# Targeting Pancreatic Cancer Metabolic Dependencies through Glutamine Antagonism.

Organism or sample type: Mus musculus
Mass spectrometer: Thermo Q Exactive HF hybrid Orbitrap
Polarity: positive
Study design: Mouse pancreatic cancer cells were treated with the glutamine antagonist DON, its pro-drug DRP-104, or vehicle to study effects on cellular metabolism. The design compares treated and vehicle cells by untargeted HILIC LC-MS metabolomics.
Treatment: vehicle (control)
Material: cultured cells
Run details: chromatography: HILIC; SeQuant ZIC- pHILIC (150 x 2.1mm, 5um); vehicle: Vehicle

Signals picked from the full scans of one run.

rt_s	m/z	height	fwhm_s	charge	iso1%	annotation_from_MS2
540	212.095	6.9e7	349	1	8	C7H18NO4S+
540	124.100	1.3e7	16	-	-
540	310.175	5.3e5	21	-	-
540	123.097	2.9e5	13	-	-
544	322.054	4.8e5	21	-	-
546	517.167	3.0e5	21	-	-
547	152.056	1.1e7	20	1	4
547	284.098	5.5e6	17	1	7	C10H14N5O5+
547	306.080	2.9e6	20	1	7	C10H13N5NaO5+
551	116.048	3.0e5	4	-	-
551	122.060	2.5e5	4	-	-
552	198.089	1.2e6	15	1	6
552	117.068	2.7e5	8	-	-
552	121.982	2.3e5	11	-	-
554	116.071	1.1e8	16	1	6
554	70.066	8.8e6	16	1	4
554	75.076	7.3e6	16	-	-
555	122.084	9.1e7	16	1	0
555	121.081	2.7e6	15	-	-
555	121.088	4.1e5	16	-	-
555	327.157	4.0e5	16	1	17
555	333.171	2.6e5	20	-	-
556	116.093	4.0e5	8	1	6
556	117.068	2.8e5	8	-	-
558	116.048	2.8e5	9	-	-
559	130.132	2.7e5	6	-	-
559	121.983	2.4e5	16	-	-
561	130.186	3.3e5	13	-	-
568	130.132	4.3e5	22	-	-
572	130.159	1.3e8	35	1	10
572	91.055	4.9e5	16	-	-
573	192.108	1.4e7	17	-	-
573	182.081	1.2e7	16	1	7	C9H12NO3+
573	145.099	4.4e6	17	-	-
573	136.076	4.2e6	16	1	5	C8H10NO+
573	174.085	3.7e6	17	-	-
573	165.054	3.5e6	16	1	6
573	123.044	1.7e6	16	-	-
573	127.076	8.7e5	14	-	-
573	191.105	6.1e5	13	-	-
573	147.044	6.1e5	14	1	6
573	156.074	5.7e5	16	-	-
573	98.078	3.7e5	14	-	-
575	119.049	7.7e5	16	1	6
575	130.185	4.5e5	8	1	9
575	131.156	2.6e5	32	-	-
576	144.982	5.3e6	450	-	-
576	236.072	3.7e5	59	-	-
582	162.112	2.6e6	14	1	5
582	130.186	3.1e5	9	-	-
586	445.163	7.1e5	67	-	-
587	250.051	1.7e6	59	1	5
587	146.117	7.5e5	11	1	4
589	204.087	2.7e5	17	1	9
589	130.132	2.4e5	10	-	-
592	173.092	1.8e6	14	1	4
594	244.129	5.2e5	15	1	9
597	213.098	3.7e6	5	-	-
600	234.077	9.6e6	63	-	-
600	385.128	1.5e6	13	1	9
600	344.090	6.1e5	12	1	12
600	203.053	2.9e5	18	1	6
600	596.215	2.3e5	15	1	23
601	247.057	3.2e5	11	-	-
605	168.069	2.3e5	62	-	-
606	166.053	4.3e6	13	1	3
606	188.035	9.0e5	11	1	3
606	149.027	4.7e5	10	1	3
609	203.102	7.9e5	13	1	5
613	406.131	6.6e5	14	1	13
614	235.080	5.5e5	44	1	8
614	201.016	3.4e5	12	-	-
614	147.022	2.4e5	12	-	-
617	116.071	2.6e6	5	-	-
617	122.085	2.1e6	5	-	-
617	137.046	1.0e6	5	-	-
617	104.071	5.6e5	69	-	-
617	118.086	4.1e5	9	-	-
617	123.055	3.2e5	5	-	-
622	205.068	9.5e6	15	1	6
625	168.077	3.3e5	14	-	-
629	183.086	6.9e5	11	1	4
629	362.100	2.7e5	11	1	14
632	213.098	5.6e6	43	1	8
632	214.090	3.3e6	94	1	6
632	185.165	3.2e5	29	1	10
635	310.113	1.5e6	10	1	7
635	274.092	1.4e6	11	1	8	C11H16NO7+
635	292.102	8.1e5	10	1	8
638	193.082	4.4e5	15	-	-
644	338.049	3.6e5	12	-	-
644	125.000	2.9e5	5	-	-
645	713.065	4.0e5	13	-	-
645	340.046	3.2e5	14	-	-
645	715.061	3.1e5	11	-	-
645	446.052	2.4e5	11	-	-
647	711.067	3.2e5	11	-	-
648	258.033	6.5e5	6	-	-
650	78.081	2.7e5	12	-	-
651	125.000	1.7e6	8	-	-
651	284.106	1.3e6	13	1	8
651	258.186	1.2e6	8	1	10
651	440.060	7.0e5	9	1	22
651	98.984	5.4e5	12	-	-
651	121.960	3.9e5	8	-	-
651	257.959	3.8e5	11	-	-
651	78.058	3.8e5	7	-	-
651	122.005	2.8e5	9	-	-
651	487.937	2.8e5	18	-	-
653	258.110	4.8e8	14	1	9
653	104.107	1.3e7	14	1	4
653	362.083	4.2e6	10	1	6
653	184.073	3.9e6	12	1	5
653	361.086	8.2e5	13	-	-
653	86.097	5.2e5	13	-	-
653	122.006	4.1e5	9	-	-
653	78.081	3.6e5	6	-	-
653	78.059	3.1e5	12	-	-
653	257.212	2.9e5	8	1	29
653	257.134	2.9e5	13	-	-
653	259.012	2.5e5	8	-	-
653	132.104	2.4e5	8	-	-
655	336.086	5.9e6	13	1	6
655	258.035	1.2e6	12	1	9
655	262.102	8.8e5	9	2	22
655	132.049	6.3e5	5	-	-
655	121.984	5.5e5	9	-	-
655	121.962	4.2e5	14	-	-
655	78.058	4.1e5	12	-	-
655	78.070	4.1e5	11	-	-
655	258.259	4.0e5	15	-	-
656	280.091	7.7e6	9	1	6
656	515.211	2.1e6	6	1	12
656	537.193	9.6e5	6	1	15
656	296.065	9.3e5	9	-	-
656	343.163	8.1e5	9	1	17
656	469.196	6.5e5	10	-	-
656	389.178	5.6e5	9	-	-
656	121.983	4.6e5	18	-	-
656	491.178	3.7e5	9	1	15
656	283.109	3.0e5	13	-	-
656	405.208	2.9e5	16	-	-
656	221.018	2.7e5	9	-	-
656	78.082	2.7e5	6	-	-
657	132.131	4.2e5	10	-	-
657	122.006	4.1e5	7	-	-
657	102.128	4.1e5	18	-	-
657	78.058	3.6e5	10	-	-
657	78.080	3.6e5	9	-	-
657	487.946	2.4e5	10	-	-
659	132.104	1.3e6	11	3	20
659	258.184	7.5e5	14	-	-
659	121.985	3.8e5	6	-	-
659	121.987	2.6e5	12	-	-
659	78.082	2.4e5	6	-	-
661	132.077	3.5e8	14	1	5
661	120.066	1.8e7	14	1	3
661	125.076	5.1e6	12	-	-
661	102.055	3.9e6	14	1	3
661	133.074	3.9e6	12	1	3
661	74.061	3.4e6	12	1	2
661	114.066	1.8e6	12	1	5
661	78.068	7.5e5	11	-	-
661	164.091	4.2e5	10	-	-
661	78.081	3.3e5	7	-	-
661	121.961	2.8e5	10	-	-
661	131.748	2.7e5	10	-	-
661	78.069	2.5e5	12	-	-
662	156.077	1.7e7	20	1	4
662	110.072	4.5e6	21	1	3
662	107.066	8.2e5	11	-	-
663	165.088	4.1e7	21	-	-
663	118.079	1.0e7	20	-	-
663	132.050	7.5e5	12	-	-
663	78.068	6.8e5	7	-	-
663	131.718	3.5e5	12	3	29
663	78.080	3.1e5	4	-	-
663	132.022	3.0e5	9	-	-
665	348.069	1.4e6	15	1	9
665	89.068	4.3e5	17	-	-
666	164.085	1.3e6	21	-	-
666	132.050	4.5e5	12	-	-
666	187.070	4.1e5	24	-	-
666	164.091	3.6e5	21	-	-
666	332.561	2.9e5	19	-	-
667	129.066	6.8e6	13	1	4
667	83.061	8.2e5	16	-	-
667	664.113	3.3e5	15	1	26
670	90.055	1.1e7	18	1	3
670	132.049	3.0e5	6	-	-
670	78.068	2.3e5	4	-	-
671	94.063	3.7e6	13	-	-
671	123.055	3.0e5	23	-	-
671	170.058	2.8e5	15	-	-
679	203.052	6.1e5	10	1	4
679	90.092	4.0e5	28	-	-
680	234.077	5.2e6	17	1	4
680	250.051	6.8e5	13	-	-
680	335.094	2.5e5	12	1	11
682	146.092	3.9e5	13	-	-
